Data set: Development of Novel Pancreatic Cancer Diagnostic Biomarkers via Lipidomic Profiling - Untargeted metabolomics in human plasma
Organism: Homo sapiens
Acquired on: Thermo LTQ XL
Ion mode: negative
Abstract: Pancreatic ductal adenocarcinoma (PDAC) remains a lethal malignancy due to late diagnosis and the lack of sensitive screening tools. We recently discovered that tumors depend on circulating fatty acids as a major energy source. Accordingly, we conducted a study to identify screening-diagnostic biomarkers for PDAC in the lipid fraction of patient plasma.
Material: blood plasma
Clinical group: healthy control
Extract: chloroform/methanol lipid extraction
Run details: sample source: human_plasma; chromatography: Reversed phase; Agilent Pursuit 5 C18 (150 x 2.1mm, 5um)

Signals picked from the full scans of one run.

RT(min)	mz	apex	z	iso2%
5.35	271.2	5.8e4	-	-
5.35	299.3	5.4e4	-	-
5.35	229.2	5.1e4	-	-
5.36	257.2	5.8e4	-	-
5.39	187.1	6.7e4	-	-
5.39	243.2	5.1e4	-	-
5.39	215.1	4.2e4	-	-
5.44	447.4	6.7e4	-	-
5.44	461.4	4.1e4	-	-
5.44	344.0	1.3e5	-	-
5.44	405.3	1.0e5	-	-
5.44	139.0	9.6e4	-	-
5.44	213.0	9.3e4	-	-
5.44	433.3	7.6e4	-	-
5.44	165.0	6.8e4	-	-
5.44	391.3	6.0e4	-	-
5.48	885.5	2.2e5	1	-
5.48	419.3	7.9e4	-	-
5.51	861.5	1.2e5	-	-
5.54	862.5	5.9e4	-	-
5.58	229.2	3.5e4	-	-
5.71	293.2	4.8e4	-	-
5.74	243.2	4.6e4	-	-
5.74	271.2	4.2e4	-	-
5.74	243.2	3.9e4	-	-
5.78	425.4	3.8e4	-	-
5.78	285.2	3.8e4	-	-
5.79	299.3	3.8e4	-	-
5.80	381.3	5.3e4	-	-
5.81	103.0	7.5e4	-	-
5.81	91.0	6.2e4	-	-
5.81	229.2	5.5e4	-	-
5.82	113.0	5.6e5	-	-
5.82	257.2	4.5e4	-	-
5.82	215.2	4.2e4	-	-
5.88	169.0	6.5e4	-	-
5.93	181.0	9.9e4	-	-
5.93	249.0	8.4e4	-	-
5.93	130.0	4.2e4	-	-
5.93	729.6	3.8e4	-	-
5.93	316.9	3.1e4	-	-
5.99	187.1	6.4e4	-	-
5.99	201.1	5.2e4	-	-
6.00	159.1	4.4e4	-	-
6.02	719.5	1.8e5	1	-
6.06	653.6	8.1e4	1	-
6.06	643.6	5.2e4	-	-
6.14	745.5	2.2e5	1	12
6.14	91.0	4.5e4	-	-
6.19	187.1	4.6e4	-	-
6.25	173.1	1.1e5	-	-
6.25	187.1	5.7e4	-	-
6.25	145.1	4.6e4	-	-
6.25	131.1	2.9e4	-	-
6.25	157.0	2.7e4	-	-
6.25	285.2	2.0e4	-	-
6.26	103.0	3.0e4	-	-
6.26	130.0	2.0e4	-	-
6.27	249.0	3.9e4	-	-
6.35	138.0	2.9e4	-	-
6.36	733.5	6.6e4	1	-
6.38	774.5	5.2e4	-	-
6.42	219.0	1.9e4	-	-
6.45	800.5	5.0e4	1	-
6.45	744.6	3.1e4	-	-
6.50	155.0	4.4e4	-	-
6.51	250.1	9.7e4	1	-
6.51	239.1	2.3e4	-	-
6.52	824.5	1.1e5	1	-
6.59	129.0	2.5e4	-	-
6.59	103.0	2.4e4	-	-
6.59	163.0	1.5e4	-	-
6.62	826.6	4.9e4	1	-
6.70	747.6	2.8e5	1	10
6.70	737.5	1.3e4	-	-
6.70	365.3	8.4e3	-	-
6.84	850.6	7.0e4	1	-
6.86	215.2	1.0e4	-	-
6.89	776.5	2.2e4	-	-
6.90	115.1	1.0e4	-	-
6.95	582.5	2.6e4	-	-
6.96	826.6	9.3e4	1	14
7.09	129.0	3.2e4	-	-
7.09	257.2	8.0e3	-	-
7.11	215.2	1.0e4	-	-
7.14	802.6	1.1e5	1	12
7.18	746.5	1.8e4	-	-
7.22	251.1	1.4e4	-	-
7.24	828.6	6.8e4	1	-
7.31	103.0	3.2e4	-	-
7.35	772.5	7.8e4	1	-
7.36	243.2	2.7e4	-	-
7.37	187.1	3.0e4	-	-
7.37	117.0	2.9e4	-	-
7.38	722.5	6.0e5	1	11
7.38	764.5	3.1e4	-	-
7.38	293.2	2.6e4	-	-
7.41	113.0	1.3e6	1	3
7.41	469.3	4.0e4	-	-
7.41	285.2	2.9e4	-	-
7.47	748.5	3.7e5	1	13
7.47	495.3	4.1e4	-	-
7.49	698.5	1.6e5	1	-
7.49	409.4	4.9e4	-	-
7.49	381.4	4.8e4	-	-
7.49	257.2	4.2e4	-	-
7.49	423.4	4.2e4	-	-
7.49	243.2	4.0e4	-	-
7.49	141.0	3.8e4	-	-
7.49	139.0	3.6e4	-	-
7.50	344.0	8.0e4	-	-
7.50	395.4	4.8e4	-	-
7.50	299.3	4.6e4	-	-
7.50	271.2	4.5e4	-	-
7.50	285.2	4.1e4	-	-
7.50	293.2	3.9e4	-	-
7.50	229.2	3.9e4	-	-
7.50	313.3	3.5e4	-	-
7.51	201.1	3.4e4	-	-
7.54	786.6	2.8e4	-	-
7.55	131.1	1.9e4	-	-
7.57	159.1	2.3e4	-	-
7.59	812.6	2.9e4	-	-
7.59	816.6	1.8e4	-	-
7.64	838.6	1.9e4	-	-
7.66	775.6	6.1e4	1	-
7.68	778.6	3.1e4	-	-
7.68	111.0	1.9e4	-	-
7.69	878.6	2.7e4	1	-
7.78	748.5	1.5e4	-	-
7.80	804.6	1.2e5	1	12
7.89	129.0	2.9e4	-	-
7.89	344.0	1.1e4	-	-
7.96	854.6	6.3e4	1	-
7.96	243.2	1.0e4	-	-
7.97	215.2	1.0e4	-	-
8.01	250.1	9.1e4	-	-
8.18	830.6	1.2e5	1	13
8.19	103.0	3.7e4	-	-
8.25	774.5	2.0e4	-	-
8.33	187.1	4.0e4	-	-
8.33	293.2	1.7e4	-	-
8.33	271.2	1.6e4	-	-
8.44	750.5	7.1e4	1	-
8.44	159.0	3.2e4	-	-
8.48	103.0	2.1e4	-	-
8.49	856.6	5.4e4	1	-
8.49	239.1	2.1e4	-	-
8.53	129.0	2.3e4	-	-
8.53	111.0	1.9e4	-	-
8.60	790.6	1.8e4	-	-
8.61	138.0	2.8e4	-	-
8.61	215.2	2.2e4	-	-
8.66	113.0	4.4e5	-	-
8.66	726.5	4.0e4	1	-
8.66	344.0	3.5e4	-	-
8.66	103.0	3.1e4	-	-
8.66	131.1	2.9e4	-	-
8.66	229.2	2.8e4	-	-
8.66	243.2	2.1e4	-	-
8.66	257.2	1.9e4	-	-
8.71	271.2	1.7e4	-	-
8.72	181.0	5.2e4	-	-
8.72	249.0	3.4e4	-	-
8.72	157.0	2.1e4	-	-
8.72	219.0	1.8e4	-	-
8.76	840.6	1.7e4	-	-
8.82	163.0	1.4e4	-	-
8.87	803.6	6.9e4	1	-
9.05	832.6	6.4e4	1	-
9.05	829.6	3.6e4	1	-
9.05	129.0	2.2e4	-	-
9.13	91.0	3.0e4	-	-
9.13	111.0	2.3e4	-	-
9.16	855.7	5.9e4	1	-
9.22	638.6	1.8e4	-	-
9.38	173.1	9.7e4	-	-
9.38	187.1	5.2e4	-	-
9.38	201.1	4.2e4	-	-
9.38	243.2	2.8e4	-	-
9.40	229.2	3.5e4	-	-
9.42	139.0	2.2e4	-	-
9.43	157.0	3.0e4	-	-
9.43	257.2	2.7e4	-	-
9.44	113.0	6.8e5	-	-
9.44	145.1	3.9e4	-	-
9.48	159.1	3.5e4	-	-
9.57	293.2	2.3e4	-	-
9.60	817.6	1.9e4	-	-
9.69	828.7	3.0e4	-	-
9.74	854.7	2.3e4	-	-
9.81	187.1	4.4e4	-	-
9.95	187.1	5.2e4	-	-
9.96	293.2	2.4e4	-	-
9.97	215.2	2.8e4	-	-
9.97	139.0	2.1e4	-	-
10.04	103.0	7.0e4	-	-
10.04	130.0	6.1e4	-	-
10.09	316.9	3.8e4	-	-
10.10	181.0	1.1e5	-	-
10.10	249.0	1.1e5	-	-
10.10	239.0	2.9e4	-	-
10.13	175.0	3.8e4	-	-
10.38	857.7	9.3e4	1	-
10.38	831.7	6.1e4	1	-
10.39	91.0	3.8e4	-	-
10.39	111.0	1.7e4	-	-
10.47	129.0	1.4e4	-	-
10.55	131.1	2.0e4	-	-
10.57	139.0	1.7e4	-	-
10.73	215.2	2.1e4	-	-
10.84	666.6	6.7e4	1	-
10.85	692.6	5.0e4	1	-
10.85	656.6	2.6e4	-	-
10.97	157.0	3.0e4	-	-
11.04	215.2	2.2e4	-	-
11.08	105.0	3.3e4	-	-
11.15	243.0	3.0e4	-	-
11.15	170.9	2.5e4	-	-
11.16	238.9	3.9e4	-	-
11.16	139.0	2.4e4	-	-
11.24	692.6	3.1e4	-	-
11.26	257.2	2.2e4	-	-
11.33	139.0	2.4e4	-	-
11.39	159.1	3.3e4	-	-
11.42	845.7	3.7e4	-	-
11.43	91.0	2.8e4	-	-
11.51	856.7	2.6e4	-	-
11.65	215.2	2.4e4	-	-
11.70	243.2	2.5e4	-	-
11.87	680.6	4.4e4	-	-
11.88	670.6	3.4e4	-	-
12.11	249.0	1.5e5	-	-
12.11	316.9	6.0e4	-	-
12.11	238.9	5.7e4	-	-
12.11	306.9	2.7e4	-	-
12.12	243.0	3.4e4	-	-
12.12	170.9	3.1e4	-	-
12.12	139.0	2.5e4	-	-
12.14	103.0	1.1e5	-	-
12.14	130.0	1.0e5	-	-
12.14	105.0	4.1e4	-	-
12.14	227.0	4.0e4	-	-
12.30	159.1	3.3e4	-	-
12.30	243.2	2.6e4	-	-
12.38	271.2	1.8e4	-	-
12.40	91.0	3.0e4	-	-
12.42	859.7	6.3e4	1	-
12.62	293.2	2.4e4	-	-
12.67	187.1	5.6e4	-	-
12.67	201.1	4.0e4	-	-
12.67	229.2	3.5e4	-	-
12.67	215.2	2.8e4	-	-
12.67	257.2	2.6e4	-	-
12.68	271.2	2.2e4	-	-
13.00	694.6	9.7e4	1	-
13.00	684.6	7.1e4	1	-
13.00	711.6	2.9e4	-	-
13.39	201.1	3.3e4	-	-
13.40	229.2	2.8e4	-	-
13.42	145.1	3.2e4	-	-
13.42	157.0	3.0e4	-	-
13.42	306.9	2.9e4	-	-
14.05	187.1	4.0e4	-	-
14.07	119.9	2.8e4	-	-
14.22	119.9	3.0e4	-	-
14.44	139.0	2.5e4	-	-
14.68	139.0	2.6e4	-	-
14.99	119.9	2.7e4	-	-
15.09	229.2	2.6e4	-	-
15.10	384.9	2.6e4	-	-
15.29	344.0	2.2e4	-	-
15.32	145.1	2.5e4	-	-
15.46	384.9	2.8e4	-	-
15.78	229.2	2.8e4	-	-
15.94	229.2	2.4e4	-	-
16.21	145.1	2.4e4	-	-
16.34	201.1	3.0e4	-	-
16.36	130.9	3.0e4	-	-
16.39	384.9	2.4e4	-	-
16.91	139.0	4.2e4	-	-
16.98	119.9	7.7e4	-	-
17.07	147.0	1.6e5	-	-
17.07	228.9	2.8e4	-	-
17.15	130.9	3.0e4	-	-
17.16	344.0	4.3e4	-	-
17.29	105.0	6.5e4	-	-
17.30	238.9	1.1e5	-	-
17.39	249.0	3.6e5	-	-
17.39	316.9	1.7e5	-	-
17.39	306.9	6.8e4	-	-
17.39	384.9	6.6e4	-	-
17.43	378.9	6.9e4	-	-
17.44	295.0	1.5e5	-	-
17.44	362.9	8.8e4	-	-
17.45	227.0	3.4e5	-	-
17.49	216.9	9.2e4	-	-
17.50	159.0	5.5e5	1	17
17.50	273.0	1.1e5	-	-
17.51	288.9	2.0e5	-	-
17.51	304.9	1.2e5	-	-
17.51	148.9	1.1e5	-	-
17.58	191.9	8.2e4	-	-
17.59	232.9	1.0e5	-	-
17.59	166.9	7.2e4	-	-
17.78	147.0	2.0e5	-	-
17.78	344.0	1.3e5	-	-
17.86	91.0	6.2e5	-	-
17.86	119.9	1.4e5	-	-
17.90	62.0	8.2e4	-	-
17.92	205.0	6.7e4	-	-
18.28	91.0	1.3e6	-	-
18.31	205.0	7.1e4	-	-
18.41	97.0	9.3e4	-	-
18.50	91.0	1.4e6	-	-
18.56	344.0	6.0e4	-	-
18.63	205.0	5.2e4	-	-
18.66	89.0	7.2e4	-	-
18.68	91.0	8.8e5	-	-
18.85	205.0	5.0e4	-	-
19.05	173.1	5.9e4	-	-
19.18	91.0	1.3e6	-	-
19.18	205.0	7.7e4	-	-
19.43	173.1	6.0e4	-	-
19.60	91.0	1.6e6	-	-
19.68	157.0	5.5e4	-	-
19.72	91.0	6.9e5	-	-
19.76	91.0	1.8e6	-	-
19.76	141.0	2.8e5	-	-
